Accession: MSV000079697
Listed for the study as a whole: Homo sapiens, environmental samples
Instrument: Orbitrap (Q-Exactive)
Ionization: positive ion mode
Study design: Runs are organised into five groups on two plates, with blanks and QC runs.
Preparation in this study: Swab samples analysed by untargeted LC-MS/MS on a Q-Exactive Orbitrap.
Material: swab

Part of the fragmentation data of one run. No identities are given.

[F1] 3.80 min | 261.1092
#M/Z INTENSITY
90.0764 5
90.9771 61
118.0870 8
149.0249 28
214.2181 9
232.0913 6
238.9323 6
261.1124 100

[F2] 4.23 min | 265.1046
#M/Z INTENSITY
109.1024 3
265.1046 100

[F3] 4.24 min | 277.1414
#M/Z INTENSITY
80.9491 33
81.9778 5
90.9779 7
117.0712 5
149.0233 100
169.9350 6
213.9221 35
219.0598 25
231.9354 9
277.1452 100

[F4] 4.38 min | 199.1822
#M/Z INTENSITY
100.0761 33
125.0027 20
125.9610 15
128.9508 100
135.9455 38
146.9612 89
153.9557 33
158.9613 42
176.9742 25
199.1816 46

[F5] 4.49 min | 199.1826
#M/Z INTENSITY
100.0761 31
125.0027 19
125.9616 15
128.9508 100
135.9454 37
146.9614 83
153.9560 28
158.9613 46
176.9744 18
199.1808 48

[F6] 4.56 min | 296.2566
#M/Z INTENSITY
78.0456 5
97.1022 7
99.0452 5
174.9196 6
204.9345 7
232.9310 31
250.9380 42
251.9263 6
264.2361 5
296.2575 100

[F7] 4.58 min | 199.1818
#M/Z INTENSITY
88.9697 14
100.0761 35
114.9721 18
128.9509 100
135.9452 33
146.9613 77
153.9559 28
158.9613 44
176.9720 18
199.1807 46

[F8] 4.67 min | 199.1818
#M/Z INTENSITY
88.9691 14
100.0761 31
114.9717 14
125.0028 22
128.9508 100
135.9455 32
146.9612 78
153.9559 24
158.9613 33
199.1808 45

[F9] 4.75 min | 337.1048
#M/Z INTENSITY
149.0725 6
248.9102 3
296.1547 12
337.1046 100

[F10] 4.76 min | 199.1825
#M/Z INTENSITY
83.0870 12
100.0762 35
128.9509 100
135.9453 33
146.9613 79
153.9561 33
155.9767 12
158.9614 38
176.9744 19
199.1810 42

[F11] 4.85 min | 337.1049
#M/Z INTENSITY
89.9852 3
90.8967 3
95.0499 3
136.1272 4
149.0722 11
293.2130 5
296.1521 7
337.1043 100

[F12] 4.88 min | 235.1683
#M/Z INTENSITY
90.9780 22
99.9883 27
117.9991 29
118.0875 19
172.9795 6
177.0569 9
179.1088 10
206.9808 8
213.9256 27
235.1684 100

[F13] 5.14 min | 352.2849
#M/Z INTENSITY
80.9487 14
95.0867 7
124.0882 25
148.0885 8
230.1400 80
231.1457 8
271.2082 7
289.2164 100
290.2231 18
306.2188 8

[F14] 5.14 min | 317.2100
#M/Z INTENSITY
81.0709 5
88.0768 11
95.0868 4
106.0877 11
123.1178 4
271.1770 5
271.2085 9
273.1881 4
299.2021 6
317.2095 100

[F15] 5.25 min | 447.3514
#M/Z INTENSITY
118.0512 6
126.0527 50
237.7769 5
322.3149 9
344.2922 46
384.3368 5
389.3510 53
390.3556 8
410.1649 5
447.3563 100

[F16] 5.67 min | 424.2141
#M/Z INTENSITY
322.3093 5
333.1509 7
335.1664 36
336.1686 8
337.1820 99
338.1851 28
353.1768 8
355.1925 100
356.1955 25
378.2094 5

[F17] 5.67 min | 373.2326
#M/Z INTENSITY
81.0710 2
90.9771 60
95.0865 1
201.1293 1
327.1710 3
327.1905 4
327.2267 100
328.2304 26
329.2416 5
373.2327 30

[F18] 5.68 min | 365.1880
#M/Z INTENSITY
279.1039 12
281.1202 23
299.1299 26
301.1459 85
302.1542 16
303.1463 16
319.1562 100
320.1596 22
321.1577 16
337.1666 14

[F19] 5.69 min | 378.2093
#M/Z INTENSITY
89.0602 11
331.2657 9
332.2951 12
335.1663 48
336.1700 11
337.1819 100
338.1860 28
353.1830 8
355.1927 86
356.1953 25

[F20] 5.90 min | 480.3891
#M/Z INTENSITY
85.0771 19
85.1026 20
89.0602 100
97.1023 7
133.0860 58
149.0251 7
239.1484 34
323.2037 9
435.3759 28
436.3782 10

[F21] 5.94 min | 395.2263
#M/Z INTENSITY
173.0131 36
174.9920 43
177.0079 35
189.0084 37
303.2348 36
309.1529 17
331.1776 71
349.1947 63
349.2409 100
350.2454 33

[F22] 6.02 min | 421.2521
#M/Z INTENSITY
335.1729 19
337.1823 16
339.1974 14
355.1930 22
357.2083 100
358.2111 30
359.2106 13
375.2184 48
376.2216 15
377.2218 11

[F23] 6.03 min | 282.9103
#M/Z INTENSITY
81.0712 20
83.0868 20
95.0868 22
231.8995 38
233.9034 28
236.8828 30
259.8995 31
261.0418 100
261.8942 30
269.1370 22

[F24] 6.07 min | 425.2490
#M/Z INTENSITY
160.9925 26
175.0084 43
176.9877 42
179.0014 42
191.0010 75
205.0166 33
343.2008 31
360.2180 24
361.2048 100
379.2151 64

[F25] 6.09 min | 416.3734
#M/Z INTENSITY
78.9676 57
85.0770 5
87.0926 4
95.0866 6
114.9628 20
151.0979 4
192.9210 100
361.7445 4
371.2299 4
403.2187 4

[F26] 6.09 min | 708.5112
#M/Z INTENSITY
383.1400 27
439.2027 57
495.2652 100
496.2687 40
551.3279 49
552.3315 23
607.3903 47
608.3936 25
663.4526 44
664.4558 27

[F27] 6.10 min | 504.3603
#M/Z INTENSITY
235.0558 23
291.1140 44
292.1229 15
347.1762 100
348.1820 36
403.2394 50
404.2472 8
459.3029 26
460.3117 18
504.3662 9

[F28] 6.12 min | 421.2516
#M/Z INTENSITY
335.1657 19
337.1819 19
339.1976 15
355.1924 25
357.2082 100
358.2113 31
359.2097 15
375.2184 55
376.2213 14
377.2207 13

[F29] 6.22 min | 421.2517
#M/Z INTENSITY
335.1725 23
337.1815 21
339.2039 15
355.1932 23
357.2083 100
358.2116 28
359.2101 25
375.2183 50
376.2273 16
377.2207 21

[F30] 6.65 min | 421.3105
#M/Z INTENSITY
85.0772 7
89.0610 3
174.9908 3
189.0082 2
357.2148 13
359.2174 4
365.2465 20
366.2542 3
375.2239 4
421.3093 100

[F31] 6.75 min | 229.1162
#M/Z INTENSITY
106.0414 12
110.0718 11
147.0683 51
147.0807 15
148.0884 15
149.0821 14
187.0978 38
188.0938 20
188.1082 100
189.1125 19

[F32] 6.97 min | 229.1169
#M/Z INTENSITY
106.0403 12
110.0728 15
147.0683 46
147.0805 17
148.0887 17
149.0824 17
187.0979 38
188.0937 18
188.1082 100
189.1146 16

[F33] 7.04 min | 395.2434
#M/Z INTENSITY
173.0125 5
174.9918 13
189.0071 9
303.2320 6
331.1819 13
343.2448 5
349.1942 15
349.2410 39
350.2400 5
395.2407 100

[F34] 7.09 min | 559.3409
#M/Z INTENSITY
128.9228 7
204.9543 8
222.9645 67
223.9674 6
278.9990 5
279.0270 100
280.0299 14
281.0231 5
335.0893 18
336.0930 5

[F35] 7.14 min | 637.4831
#M/Z INTENSITY
177.1298 17
233.1898 63
295.1704 31
296.1770 9
349.2227 19
377.2164 11
433.2802 13
563.4179 19
619.4705 100
620.4737 57

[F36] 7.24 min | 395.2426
#M/Z INTENSITY
112.0880 3
173.0122 3
177.0074 3
189.0080 7
303.2331 8
331.1837 10
349.1939 10
349.2404 34
350.2386 13
395.2403 100

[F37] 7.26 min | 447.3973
#M/Z INTENSITY
82.9899 100
85.1017 47
89.0611 5
110.0725 20
112.0879 5
149.0838 6
319.1577 7
375.2196 11

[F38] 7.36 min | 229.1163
#M/Z INTENSITY
106.0405 17
130.9666 15
147.0683 45
147.0807 16
148.0885 15
149.0840 17
187.0976 34
188.0937 19
188.1082 100
189.1131 19

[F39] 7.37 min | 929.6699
#M/Z INTENSITY
83.9802 3
117.0918 4
140.0983 4
427.9157 4
542.9853 4
700.0988 4
872.8696 4
929.6684 100

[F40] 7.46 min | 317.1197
#M/Z INTENSITY
80.9491 9
90.9779 3
97.0773 2
110.0723 3
111.0937 2
126.1046 2
301.1838 3
317.1203 100

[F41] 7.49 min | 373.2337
#M/Z INTENSITY
90.9771 88
107.9684 5
109.0765 5
147.8490 6
175.9179 5
307.3496 6
327.2263 100
328.2005 6
328.2362 23
373.2384 35

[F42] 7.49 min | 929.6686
#M/Z INTENSITY
99.8681 2
175.1348 2
184.8425 2
352.3378 2
702.4649 3
844.8284 3
929.6689 100

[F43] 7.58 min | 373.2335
#M/Z INTENSITY
90.9771 94
110.0725 4
119.9373 3
199.8293 3
327.1932 6
327.2268 100
328.1966 5
328.2289 25
329.2463 4
373.2358 33

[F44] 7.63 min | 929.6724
#M/Z INTENSITY
214.1598 2
367.1570 2
462.7050 3
505.5908 2
505.8359 2
512.9917 2
895.9586 3
929.6700 100

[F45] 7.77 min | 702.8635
#M/Z INTENSITY
89.0603 2
90.9771 42
158.9640 44
226.9513 100
227.9548 3
294.9386 7
362.9258 21
430.9129 7
676.0043 4
676.2033 3

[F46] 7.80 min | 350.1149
#M/Z INTENSITY
80.9491 8
90.9772 21
158.9659 6
227.0363 5
228.0211 3
268.0614 100
269.0654 15
270.0599 32
309.0882 39
311.0867 13

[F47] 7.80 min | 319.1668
#M/Z INTENSITY
216.8524 10
234.8597 23
244.8596 17
254.8442 15
256.8435 24
272.8546 30
273.8564 9
274.8543 95
297.8698 7
319.1662 100

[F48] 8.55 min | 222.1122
#M/Z INTENSITY
119.0509 26
155.9769 97
156.9827 37
159.9715 24
174.9932 25
177.9563 68
178.1253 22
200.0201 27
200.9757 100
222.1161 60

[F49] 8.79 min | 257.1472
#M/Z INTENSITY
140.0681 100
141.0734 9
194.9455 3
197.8932 8
200.9208 2
215.9032 4
217.9623 8
234.9519 12
253.8846 11
257.1510 9
